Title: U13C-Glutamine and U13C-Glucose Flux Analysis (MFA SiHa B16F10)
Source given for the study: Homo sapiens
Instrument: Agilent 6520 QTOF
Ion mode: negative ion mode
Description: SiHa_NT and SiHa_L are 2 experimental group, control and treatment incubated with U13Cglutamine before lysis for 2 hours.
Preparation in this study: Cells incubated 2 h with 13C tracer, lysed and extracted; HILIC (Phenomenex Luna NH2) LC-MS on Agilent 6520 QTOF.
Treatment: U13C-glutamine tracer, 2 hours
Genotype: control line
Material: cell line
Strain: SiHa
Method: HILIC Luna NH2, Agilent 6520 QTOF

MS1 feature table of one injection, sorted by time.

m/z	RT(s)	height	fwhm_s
380.971	1716	1.3e3	33
461.287	1716	1.2e3	19
554.815	1717	1.0e3	49
333.268	1718	2.6e3	51
553.196	1718	1.6e3	27
369.241	1718	1.3e3	35
150.936	1718	1.2e3	32
297.151	1718	1.2e3	121
413.857	1719	2.5e3	15
573.186	1719	1.5e3	26
621.826	1719	1.1e3	70
380.906	1720	2.8e3	205
357.996	1720	1.4e3	24
379.909	1720	1.3e3	76
638.211	1720	1.1e3	24
350.913	1720	1.0e3	14
659.199	1721	3.0e3	83
636.211	1721	2.5e3	33
120.035	1721	1.4e3	50
247.044	1722	1.7e3	23
291.101	1722	1.4e3	16
596.807	1722	1.2e3	22
272.882	1722	1.0e3	18
637.208	1723	2.4e3	36
270.936	1723	1.1e3	33
444.969	1723	1.1e3	9
367.244	1724	2.5e3	46
407.264	1724	1.5e3	70
291.096	1724	1.2e3	16
364.890	1724	1.1e3	44
434.971	1725	2.9e3	274
264.007	1725	2.7e3	174
339.899	1725	2.2e3	6
176.929	1725	1.2e3	22
760.766	1725	1.1e3	60
602.238	1726	1.6e3	38
660.201	1726	1.5e3	49
465.148	1727	1.4e3	7
433.281	1727	1.0e3	21
763.174	1728	1.4e3	39
355.999	1728	1.2e3	70
538.946	1728	1.2e3	61
297.027	1728	1.2e3	6
325.027	1728	1.2e3	14
358.881	1728	1.0e3	89
788.542	1730	1.3e3	96
263.103	1730	1.1e3	18
265.004	1732	1.7e3	134
793.313	1733	1.0e3	25
150.936	1734	1.1e3	39
196.904	1735	2.0e3	16
339.896	1736	2.2e3	65
345.013	1736	1.2e3	30
196.992	1736	1.2e3	17
168.963	1736	1.1e3	17
254.904	1736	1.1e3	9
447.266	1737	1.1e3	25
390.962	1737	1.0e3	13
745.557	1738	2.2e3	102
444.968	1738	1.5e3	23
209.068	1738	1.3e3	65
478.838	1738	1.3e3	22
413.863	1739	2.5e3	30
448.265	1740	1.2e3	12
291.100	1740	1.2e3	21
793.304	1740	1.1e3	7
261.124	1740	1.0e3	11
719.211	1740	1.0e3	14
270.881	1741	2.0e3	136
293.175	1741	1.1e3	50
432.259	1742	1.2e3	34
233.046	1743	1.8e3	18
380.964	1743	1.1e3	24
596.813	1744	1.3e3	34
435.972	1744	1.1e3	66
192.904	1746	1.6e3	72
355.998	1746	1.3e3	42
360.934	1747	1.1e3	53
277.126	1747	1.1e3	7
157.123	1748	1.7e3	110
168.964	1749	1.2e3	25
141.016	1749	1.0e3	24
317.891	1750	1.1e3	57
372.867	1751	1.3e3	65
448.990	1752	1.3e3	12
473.288	1752	1.0e3	24
409.241	1754	2.3e3	9
399.866	1754	1.9e3	9
673.252	1754	1.2e3	40
861.548	1754	1.0e3	33
134.974	1755	1.0e3	25
350.914	1755	1.0e3	44
444.965	1756	1.4e3	31
538.946	1756	1.3e3	94
273.009	1756	1.0e3	66
325.027	1757	1.2e3	20
536.810	1758	2.0e3	10
266.151	1758	1.7e3	46
270.938	1758	1.2e3	29
357.997	1759	1.4e3	19
